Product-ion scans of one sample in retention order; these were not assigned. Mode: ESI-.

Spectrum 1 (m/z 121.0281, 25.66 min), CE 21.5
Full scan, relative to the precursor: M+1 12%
m/e: 58.7593 71.0456 81.8629 82.2903 92.4517 121.0281
I(rel): 31 185 28 31 33 1000

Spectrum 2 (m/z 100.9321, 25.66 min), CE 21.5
m/e: 99.9243 100.9245 100.9321 100.9444
I(rel): 335 430 1000 289

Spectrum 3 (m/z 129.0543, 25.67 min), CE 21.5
m/e: 61.0249 85.0279 101.0236 108.0052
I(rel): 424 1000 577 460

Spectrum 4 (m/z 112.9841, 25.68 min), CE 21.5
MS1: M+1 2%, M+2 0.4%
m/e: 68.9942 112.9841
I(rel): 1000 100

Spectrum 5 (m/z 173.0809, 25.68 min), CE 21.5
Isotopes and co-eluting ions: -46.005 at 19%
m/e: 52.0240 59.0122 111.0800 129.0544 129.8777 145.0861 173.0808
I(rel): 54 74 558 61 61 71 1000

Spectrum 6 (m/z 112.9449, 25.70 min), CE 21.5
m/e: 68.9942
I(rel): 1000

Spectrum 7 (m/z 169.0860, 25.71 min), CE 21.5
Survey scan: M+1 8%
m/e: 60.9304 71.0485 83.0487 98.0309 110.8600 123.0812 125.0958 134.8637 135.9740 169.0862
I(rel): 49 63 67 45 57 49 1000 48 45 302

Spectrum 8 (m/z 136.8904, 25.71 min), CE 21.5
m/e: 77.0214 93.0331 93.0440 136.8904
I(rel): 17 91 42 1000

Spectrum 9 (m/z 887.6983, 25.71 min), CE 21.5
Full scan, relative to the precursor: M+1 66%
m/e: 190.8068 224.9761 226.8912 439.2083 543.6718 650.5973 720.1574
I(rel): 869 898 820 827 1000 993 940

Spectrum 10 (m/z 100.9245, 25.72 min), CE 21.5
m/e: 72.0001 100.9245
I(rel): 39 1000

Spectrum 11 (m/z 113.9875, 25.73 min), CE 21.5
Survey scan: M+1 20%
m/e: 68.9942 69.9975 113.9877
I(rel): 1000 871 181

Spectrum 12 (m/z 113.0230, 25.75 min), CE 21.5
m/e: 68.9942
I(rel): 1000

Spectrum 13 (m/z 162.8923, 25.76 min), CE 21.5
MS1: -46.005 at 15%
m/e: 118.9913 162.8925
I(rel): 98 1000

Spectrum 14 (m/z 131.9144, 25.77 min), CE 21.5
m/e: 99.9242 100.9320 115.9193
I(rel): 102 62 1000

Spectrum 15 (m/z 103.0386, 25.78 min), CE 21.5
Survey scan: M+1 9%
m/e: 57.0331 59.0487 87.9912 100.9241 103.0386
I(rel): 1000 333 72 118 320

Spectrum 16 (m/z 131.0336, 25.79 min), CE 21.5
m/e: 85.0641 87.0435 99.9243 113.9249 118.0318 131.0335
I(rel): 262 511 359 1000 154 390

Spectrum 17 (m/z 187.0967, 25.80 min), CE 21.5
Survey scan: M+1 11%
m/e: 69.9017 69.9057 108.9135 115.9191 125.0958 138.8600 142.8969 143.1067 143.8977 158.8920 159.8924 187.0967
I(rel): 62 266 32 34 409 27 176 34 178 210 271 1000

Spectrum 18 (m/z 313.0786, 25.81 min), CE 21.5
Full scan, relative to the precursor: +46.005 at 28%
m/e: 71.0763 71.0804 75.0072 91.0205 297.0467
I(rel): 61 98 102 1000 76

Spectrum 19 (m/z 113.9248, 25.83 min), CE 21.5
m/e: 68.9942 69.9976 70.9782 97.9297 113.9248
I(rel): 1000 890 127 68 402

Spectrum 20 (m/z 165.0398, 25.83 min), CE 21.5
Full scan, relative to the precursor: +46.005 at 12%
m/e: 52.0767 68.9883 68.9925 74.0383 121.0281 125.1233 149.0083 165.0399
I(rel): 42 265 1000 45 138 41 633 460

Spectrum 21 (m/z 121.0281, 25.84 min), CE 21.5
m/e: 55.9397 56.0140 56.0610 57.9118 70.0163 70.0206 91.9882 121.0281
I(rel): 28 33 30 31 79 288 30 1000

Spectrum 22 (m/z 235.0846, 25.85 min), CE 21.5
m/e: 72.8809 90.9321 98.9476 106.9267 140.9357 145.0154 146.9585 160.8923 202.8982 202.9396 203.9412
I(rel): 203 529 1000 231 629 698 641 223 305 690 238

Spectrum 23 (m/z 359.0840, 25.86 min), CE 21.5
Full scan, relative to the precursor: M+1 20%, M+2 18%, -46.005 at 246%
m/e: 51.9364 52.8969 84.0623 91.0206 163.1232
I(rel): 213 232 229 1000 220

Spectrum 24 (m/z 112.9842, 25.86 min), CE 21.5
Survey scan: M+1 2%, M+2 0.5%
m/e: 68.9942 112.9841
I(rel): 1000 104

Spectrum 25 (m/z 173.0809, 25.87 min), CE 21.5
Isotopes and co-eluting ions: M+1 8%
m/e: 59.0121 111.0800 129.0907 129.8776 173.0810
I(rel): 59 552 84 432 1000

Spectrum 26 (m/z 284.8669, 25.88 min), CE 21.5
m/e: 112.9839 130.0344 134.0529 158.8897 208.1951 223.0282 239.0618 252.8768
I(rel): 308 48 46 110 54 98 70 1000

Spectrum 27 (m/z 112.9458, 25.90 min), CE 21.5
m/e: 68.9942
I(rel): 1000

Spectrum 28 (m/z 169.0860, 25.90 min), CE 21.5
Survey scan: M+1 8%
m/e: 70.0383 71.0488 97.0648 110.0479 125.0958 134.8651 169.0859
I(rel): 502 67 48 44 1000 47 415

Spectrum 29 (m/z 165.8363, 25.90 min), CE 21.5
m/e: 70.9986 132.0316 165.8363
I(rel): 176 31 1000

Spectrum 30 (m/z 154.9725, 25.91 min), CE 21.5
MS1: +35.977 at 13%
m/e: 58.9898 60.9855 68.9943 111.0802 112.9842 154.9727
I(rel): 113 248 141 58 1000 52

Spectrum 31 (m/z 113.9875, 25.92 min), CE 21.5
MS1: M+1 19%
m/e: 68.9942 69.9976 97.9299 113.9875
I(rel): 1000 977 66 213

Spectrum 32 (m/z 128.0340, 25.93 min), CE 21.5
m/e: 66.9127 70.2007 74.7707 97.2664 125.1844 128.0341
I(rel): 93 1000 102 134 102 513

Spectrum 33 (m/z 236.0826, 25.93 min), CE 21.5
m/e: 82.9721 91.9298 103.9188 174.0083 176.0244 178.0394 203.9006 203.9405 204.9401 236.0819
I(rel): 162 295 395 301 916 1000 228 399 389 318

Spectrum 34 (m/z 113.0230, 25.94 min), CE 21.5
m/e: 68.9942
I(rel): 1000

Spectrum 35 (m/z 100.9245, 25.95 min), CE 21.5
m/e: 51.9596 70.9181 75.0200 100.9245
I(rel): 32 185 37 1000

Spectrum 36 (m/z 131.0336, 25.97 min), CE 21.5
m/e: 51.9662 64.0782 81.9523 85.0645 87.0436 99.9247 113.9248 131.0336
I(rel): 281 277 284 521 963 538 1000 778

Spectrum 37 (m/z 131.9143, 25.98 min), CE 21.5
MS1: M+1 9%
m/e: 99.9239 100.9323 115.9193
I(rel): 96 45 1000

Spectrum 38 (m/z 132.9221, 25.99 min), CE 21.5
m/e: 69.9035 100.9322 115.9193 116.9194 132.9220
I(rel): 105 51 1000 44 190

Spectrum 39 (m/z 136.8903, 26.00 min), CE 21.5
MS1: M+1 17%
m/e: 77.9288 93.0330 93.0443 136.8904
I(rel): 35 154 65 1000

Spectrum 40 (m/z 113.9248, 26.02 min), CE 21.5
m/e: 59.0487 68.9942 69.9976 97.9298 113.9248
I(rel): 42 1000 900 55 378

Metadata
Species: Solanum lycopersicum
Instrument: Thermo Q Exactive Plus Orbitrap
Method: C30 reversed phase, negative mode
Material: roots
Treatment: control (no waterlogging)
Extract: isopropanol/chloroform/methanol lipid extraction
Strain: Moneymaker
Data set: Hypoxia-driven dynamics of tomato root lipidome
